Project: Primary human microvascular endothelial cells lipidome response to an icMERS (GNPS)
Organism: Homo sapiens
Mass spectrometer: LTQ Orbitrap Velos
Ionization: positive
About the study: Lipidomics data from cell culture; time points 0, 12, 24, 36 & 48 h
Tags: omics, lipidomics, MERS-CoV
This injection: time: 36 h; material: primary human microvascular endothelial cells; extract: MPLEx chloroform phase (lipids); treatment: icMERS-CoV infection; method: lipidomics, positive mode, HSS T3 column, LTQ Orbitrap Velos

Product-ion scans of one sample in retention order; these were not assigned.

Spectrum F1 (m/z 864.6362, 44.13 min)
255.2027:100 227.2091:73 847.7074:27 846.9013:6 679.7257:5 283.1686:4 515.3442:4 805.7190:3 487.4153:3

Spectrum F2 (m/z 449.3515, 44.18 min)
141.1398:100 142.1547:92 431.4265:92 309.2271:83 290.1463:79 291.1581:76 308.1771:62 289.1418:35 99.1291:32 307.1555:23 391.4031:18 123.0924:14 413.4659:10 393.3511:7 149.0552:6 432.1580:5 149.9908:5 207.1241:5 137.1669:4 95.0934:4 179.0754:4 389.4616:4 167.1417:3 221.1782:3 305.3030:3 323.3742:3

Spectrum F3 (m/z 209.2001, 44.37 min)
191.0885:100 149.0403:90 167.1244:47 139.1111:7

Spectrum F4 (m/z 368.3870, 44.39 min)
368.3896:100 350.3485:11 270.2844:7 324.3562:7 312.2674:5 353.2210:4 310.3540:3 351.3994:2 311.3256:1 354.2934:1 102.1269:1 285.2841:1 106.1431:1 313.2424:1 256.2372:1

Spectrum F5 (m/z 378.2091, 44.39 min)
109.1005:100 95.0846:53 350.3801:52 123.1163:50 99.0438:48 91.9675:42 189.7781:37 220.9266:36

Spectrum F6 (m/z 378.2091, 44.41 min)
360.3680:100 361.1860:31 99.1367:19 115.1277:16 111.0975:15 248.2292:12 113.1300:12 280.2140:12 124.1291:11 109.1446:11 95.1279:10 141.0522:10 157.1060:10 101.0456:9 154.1152:9 168.2069:9 287.2537:9 137.1506:9 335.2858:9 234.2296:9 179.1652:9 194.1331:8 283.1860:8 85.1060:8 167.1889:7 294.3219:7 221.2256:7 262.0798:6

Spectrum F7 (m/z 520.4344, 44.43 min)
502.4802:100 503.3811:40 484.5375:8 464.3746:7 465.3864:6 447.4139:6 476.4827:5 414.4269:5 457.3253:4 478.4836:4 462.5316:3 475.4347:3 446.4158:3

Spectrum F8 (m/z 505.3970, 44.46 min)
487.5662:100 447.5338:8 469.4227:7 449.3428:7 459.4824:5 125.1549:5 445.3381:4 297.2967:4 379.4171:4 255.2634:4 377.4319:3 407.0614:3

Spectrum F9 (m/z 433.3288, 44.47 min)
275.1315:100 289.1438:97 141.1423:75 127.0985:68 149.0386:36 293.1811:29 307.2213:25 415.3869:21 99.1249:19 195.1803:5

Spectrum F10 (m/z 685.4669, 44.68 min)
668.5818:100 667.5179:100 430.1489:34 384.4013:30 629.6479:27 285.3242:26 429.0077:26 496.4172:23 383.2708:22 611.6671:21 627.5385:21 284.2650:20 626.4291:20 475.3263:15 495.3239:14 309.2901:14 640.4127:14 649.5982:14 625.4879:13 431.1506:13 572.3948:11 584.7148:11 412.3792:11 561.6586:10 573.6471:10 639.3518:10 676.4062:10 374.2500:10

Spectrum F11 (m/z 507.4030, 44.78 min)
489.4546:100 471.4906:8 451.2962:7 490.5069:7 448.4914:5 461.4768:4 329.3895:3

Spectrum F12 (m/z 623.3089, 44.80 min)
567.3076:100 606.3018:46 267.2600:19 605.6205:14 321.9905:12 511.2365:12 604.6275:4 227.2526:4 228.2006:4

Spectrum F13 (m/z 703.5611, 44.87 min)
184.0125:100 185.0669:33 685.6642:24 186.0465:11

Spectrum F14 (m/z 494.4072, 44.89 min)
449.3378:100 476.4434:51 448.3900:24 439.3272:15 477.4400:12 438.4583:5 447.4543:4

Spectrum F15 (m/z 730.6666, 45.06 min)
184.0725:100 185.0759:13 284.3304:11 207.9978:4 97.9036:3 361.9423:3 708.0047:3 186.0767:3 183.0666:3

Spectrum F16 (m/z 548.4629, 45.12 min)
493.2193:100 530.4958:50 531.4133:44 513.3857:34 512.5197:9 490.5182:6 210.0621:5 503.4256:5 502.5506:5 437.3612:4 418.4652:4 447.4040:3

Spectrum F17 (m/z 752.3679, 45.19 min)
734.6666:100 184.0693:89 611.6099:68 392.3260:53 694.6035:39 735.5575:39 693.3696:37 364.2999:29 707.4570:25 378.2413:23 469.3387:21 665.4952:18 700.6591:17 689.5734:17 590.5932:16 738.2911:15 692.5746:15 608.5434:15 671.7114:14 498.4014:14 654.7603:14 622.6350:14 676.3610:13 733.6835:13 361.4383:12 716.3772:12 636.2177:11 647.5356:11

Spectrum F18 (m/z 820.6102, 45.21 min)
255.2126:100 227.1968:84 803.6813:40 802.7681:13 283.2311:8 635.6821:6 482.3653:6 761.6335:6 459.3896:4 481.3215:4

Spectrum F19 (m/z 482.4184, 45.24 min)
465.4412:100 466.0557:4 447.5320:4

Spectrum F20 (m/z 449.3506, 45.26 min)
291.1256:100 141.1109:99 290.1534:93 142.1246:81 289.0749:48 431.3578:44 309.2041:34 85.0868:33 99.0776:31 308.1707:27 100.0920:15 307.2693:9 391.3953:8 123.1648:8 413.5098:5 148.9612:4 151.1119:4 150.0588:4 165.1932:3 393.2804:3 191.2357:3

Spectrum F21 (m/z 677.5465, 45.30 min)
184.0727:100 185.0762:29 186.0770:12

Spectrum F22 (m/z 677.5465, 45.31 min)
184.0276:100 185.0227:29 659.5377:16 186.0602:14 621.3704:9 555.3639:6

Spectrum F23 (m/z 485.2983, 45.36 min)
468.4103:100 467.4215:97 466.5539:39 429.2874:33 340.3766:20 450.4580:18 449.4048:16 439.4113:10 359.3735:10 425.5031:8 307.1958:8 427.3907:8 440.4365:8 397.3719:8 415.3763:7 190.9322:6 163.0671:6 341.3369:6 193.1902:5 275.2698:5 430.2776:5 454.5364:5 396.3830:5 149.1310:5 383.4731:5 455.2373:5 201.1628:5 215.2517:5

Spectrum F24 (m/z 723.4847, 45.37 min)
540.4721:100 664.4637:38 146.9811:10 184.0725:7

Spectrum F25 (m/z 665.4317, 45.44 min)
541.4758:100 647.4190:62 591.3580:39 340.3561:39 553.2999:23 535.2935:22 540.4719:15 146.9810:14 609.3615:13 497.2367:12 326.3399:10 227.1986:9 607.3825:9 551.3223:6 496.2668:6 552.3391:5 184.0723:5 546.9647:4 656.1755:4 417.2287:4 466.4411:4 573.2575:4 466.5513:4 122.0144:3 249.2753:3

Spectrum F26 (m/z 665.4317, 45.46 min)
647.5089:100 340.4079:59 609.4235:40 326.3748:16 591.4527:11 541.5415:10

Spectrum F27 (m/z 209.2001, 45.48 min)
148.9987:100 191.0634:97 167.0457:55

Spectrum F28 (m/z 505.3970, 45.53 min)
487.4114:100 449.3310:14 407.3347:12 459.4442:12 488.3425:11 255.0088:9 123.1361:7 277.3068:7 431.4396:6 293.0265:5 224.2140:5 249.1191:5 305.3336:5 448.3610:5 447.3604:5 177.1495:4 471.8821:4 311.1171:4 450.6939:4 323.2239:4 406.1476:3 411.6565:3 379.4031:3

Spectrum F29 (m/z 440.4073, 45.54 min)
340.3499:100 300.2982:19 283.2609:13 384.3440:8

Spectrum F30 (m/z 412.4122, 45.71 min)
394.4322:100 377.3361:32 395.3572:16 167.1892:5 359.4052:4 97.0651:4 123.1276:3 370.3740:3 356.3283:3

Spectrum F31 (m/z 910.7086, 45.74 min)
650.5602:100 651.5630:80 282.9811:41 649.5523:20 629.5610:11 628.5406:9 627.4548:4 880.6271:3 284.0030:3

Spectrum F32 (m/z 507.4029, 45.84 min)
489.4811:100 471.5054:13 451.3874:12 461.4467:11 490.4516:8 329.3900:7 447.5358:6 448.4494:4 409.2797:4

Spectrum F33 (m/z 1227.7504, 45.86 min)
1209.9702:100 1065.8824:33 1024.6853:25 520.5700:24 971.8328:23 1006.8204:23 309.2113:22 1139.6072:21 1192.7729:20 1138.9340:16 682.4388:14 1038.6910:13 861.6580:13 998.9280:13 903.7532:13 1069.7269:13 1126.7744:11 914.4889:11 253.2556:11 1109.7522:11 741.7093:11 388.4518:10 464.4604:10 968.7090:9 870.5023:9 1170.2616:9 913.5284:9 785.6541:8

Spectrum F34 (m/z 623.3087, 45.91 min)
606.3403:100 567.3832:59 267.2358:56 605.6910:44 321.9969:32 604.6156:12 511.3137:6 563.5754:6 566.5663:5 588.6507:5 370.9276:4 614.8828:4 577.6605:4 249.1735:4 565.3694:4 578.6873:3

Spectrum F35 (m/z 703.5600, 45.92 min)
184.0231:100 185.0599:30 685.5680:21 186.0334:13

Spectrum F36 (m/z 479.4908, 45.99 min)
479.4912:100 140.1062:40 461.4922:22 433.4167:21 462.3797:17 423.1993:6 405.4291:6 434.3135:5 141.0800:2 443.3883:2 419.4004:1

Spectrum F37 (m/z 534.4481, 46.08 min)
516.4568:100 517.4044:35 479.3240:18 476.4664:16 227.2243:10 498.5753:9 471.5746:8 423.2272:7 499.4838:7 474.4624:6 477.9543:5 376.3469:5 502.4608:5 450.5488:4 489.4822:4 306.3355:4 488.5790:4 504.7087:3 408.4224:3 196.0511:3

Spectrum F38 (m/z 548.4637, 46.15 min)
530.4756:100 493.2472:79 531.4981:46 210.1404:17 211.2294:14 512.5121:12 492.1520:12 265.2764:11 488.4551:9 532.5303:6 513.3472:6 490.6710:5 457.4675:5 348.2907:5 280.2064:5 520.4635:5 504.5219:5 489.3829:4 420.4774:4 529.5340:4 503.3471:4 266.1438:4 448.2938:4 321.2624:4 460.5553:4 447.3013:4 506.5005:4 227.2319:4

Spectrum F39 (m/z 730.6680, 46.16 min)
184.0726:100 185.0759:16 186.0771:6 124.9991:3

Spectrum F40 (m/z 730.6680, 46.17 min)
284.3235:100 184.1046:13 713.6884:8 712.6801:7 504.5519:4 185.0900:4

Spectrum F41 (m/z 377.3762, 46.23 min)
377.3794:100 123.1163:48 109.1005:41 167.1425:26 149.1317:22 125.0955:22 95.0848:22 97.1005:22 121.1005:21 191.1784:20 111.1162:20 137.1321:17 97.0641:16 107.0849:14 135.1160:11 151.1471:11 359.3685:10 177.1630:9 125.1319:9 139.1109:7 358.3450:7 163.1471:7 165.1626:6 111.0795:6 209.1894:5 124.0749:5 205.1947:4 181.1583:4

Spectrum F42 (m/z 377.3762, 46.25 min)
359.3825:100 377.3799:97 167.1390:37 191.1763:31 149.1308:16 177.1972:14 109.1273:13 125.1541:10 233.2437:10 137.1581:10 111.1124:7 205.2126:7 360.3617:6 139.1706:6 209.2644:5 219.2778:5 251.3161:5 195.1590:5 207.2033:5 135.1403:4 333.4101:3 307.3686:3

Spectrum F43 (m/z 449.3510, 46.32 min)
290.1808:100 291.1605:94 141.1132:78 142.1147:74 431.3833:68 289.1795:36 85.0931:36 309.2064:36 308.2228:29 99.0970:27 391.4177:20 143.1460:19 151.0915:8 149.0296:7 413.4098:6 288.3371:6 150.0479:4 109.1317:4 193.2419:4

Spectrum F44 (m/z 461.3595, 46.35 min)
307.1584:100 321.1840:86 141.1494:46 289.0887:43 443.4665:42 155.1507:32 85.1031:29 191.0895:28 99.1230:26 303.1371:25 209.1177:25 121.0157:16 166.9676:13 405.3450:13 149.0627:11 83.0990:10 444.4291:8 404.6514:5 442.4713:5 403.4269:4 293.2762:4 97.1307:4 335.3345:4 425.4805:4 349.2464:3 123.1471:3

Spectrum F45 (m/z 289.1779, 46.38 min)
271.2312:100 106.9675:39 106.0770:37 149.1487:24 219.2038:22 229.2590:20 230.9858:19 257.3169:15 189.2397:14 153.1346:13 273.1504:10 279.2821:10 247.2496:9 243.2195:9 207.1913:9 175.1710:8 272.1792:7 112.0086:7 187.0918:7 253.2491:6 152.1881:6 182.1738:5 193.9134:5 193.2041:5 111.1147:4 201.2154:4 122.1316:4 123.9992:3

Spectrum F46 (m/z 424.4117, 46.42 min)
406.4078:100 407.3687:71 326.2896:60 369.2121:25 154.1488:25 396.4423:19 284.3447:13 368.2425:13 382.4001:11 378.1943:11 253.2008:10 388.3174:9 125.0967:7 123.0678:6 350.4097:6 308.7752:6 397.4419:6 389.3488:5 364.3628:5 379.2842:5 365.4202:5 268.3056:4 310.2347:4 282.3032:4 340.4015:4 394.4863:4 367.3307:4 351.3765:4

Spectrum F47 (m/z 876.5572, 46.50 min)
691.7153:100 859.5657:72 858.6491:50 691.1131:28 789.6516:27 841.7876:23 385.6511:14 746.5729:14 709.3027:13 817.8959:12 815.7919:11 689.7925:11 779.5748:10 734.5226:10 513.7511:10 702.6422:9 867.0516:9 818.5145:9 819.6009:9 774.5491:9 491.4552:9 559.2839:9 607.9856:9 667.5629:9 651.0245:8 577.6086:8 599.5122:8 518.5389:8

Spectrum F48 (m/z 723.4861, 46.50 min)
540.4722:100 664.4639:29 146.9811:13 184.0727:6 500.4809:3

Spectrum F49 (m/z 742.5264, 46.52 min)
184.0726:100 255.2310:51 227.1998:28 311.2929:26 283.2623:20 124.9989:5 133.0850:4 95.0845:3

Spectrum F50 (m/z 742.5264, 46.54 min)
734.2316:100 311.2992:46 227.2202:45 601.5277:39 255.2670:38 683.5135:26 725.5431:23 283.3450:22 724.6370:20 184.1196:15 726.1837:15 712.2940:13 284.3284:12 312.3546:9 429.4985:8 690.4716:8 697.4951:8 681.0978:6 256.1799:4 615.3382:4 684.6781:4 686.5482:3

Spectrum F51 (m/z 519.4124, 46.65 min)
501.4667:100 463.2516:27 151.1868:8 483.5178:8 461.4155:6 502.4103:4 474.4277:3 477.3845:3 251.1384:3 123.0804:3 137.1837:3 419.3423:3
